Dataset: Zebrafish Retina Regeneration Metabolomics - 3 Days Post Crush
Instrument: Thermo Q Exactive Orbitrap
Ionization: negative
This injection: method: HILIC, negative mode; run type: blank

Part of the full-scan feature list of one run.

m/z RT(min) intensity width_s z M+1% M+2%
116.928 0.10 6.5e7 12 - - -
133.013 0.10 1.0e7 4 - - -
158.938 0.12 6.1e7 10 - - -
117.928 0.12 7.5e6 8 - - -
159.939 0.12 6.9e6 13 - - -
116.927 0.13 6.7e7 4 1 0 -
183.934 0.15 9.5e5 9 - - -
116.930 0.18 4.1e5 13 - - -
134.046 0.22 5.6e5 10 1 8 -
133.013 0.24 9.3e6 12 - - -
117.928 0.25 7.0e6 4 - - -
101.060 0.25 2.3e6 6 - - -
136.891 0.25 7.2e5 8 - - -
101.060 0.34 1.8e6 79 - - -
129.055 0.39 4.9e5 4 - - -
116.928 0.45 5.4e7 7 - - -
134.046 0.46 4.8e5 8 - - -
134.894 0.50 1.8e6 5 - - -
116.928 0.55 5.5e7 9 - - -
133.013 0.55 8.2e6 23 - - -
117.928 0.55 6.2e6 23 - - -
136.891 0.55 6.2e5 7 - - -
158.938 0.57 5.1e7 17 - - -
159.939 0.57 5.9e6 27 - - -
265.149 0.57 9.9e5 4 - - -
99.925 0.57 8.9e5 15 - - -
158.937 0.60 1.0e6 22 - - -
134.046 0.64 4.6e5 12 - - -
313.079 0.66 3.2e5 4 - - -
116.928 0.67 4.9e7 8 1 0 -
112.985 0.67 3.9e6 5 1 2 -
239.060 0.67 1.2e6 5 1 7 9
297.048 0.69 2.6e5 4 - - -
165.040 0.71 7.8e5 4 - - -
225.062 0.71 2.9e5 4 - - -
223.028 0.73 7.1e5 6 - - -
241.039 0.73 4.8e5 3 - - -
99.925 0.74 7.7e5 16 - - -
143.107 0.76 1.8e6 81 - - -
116.928 0.80 4.9e7 7 - - -
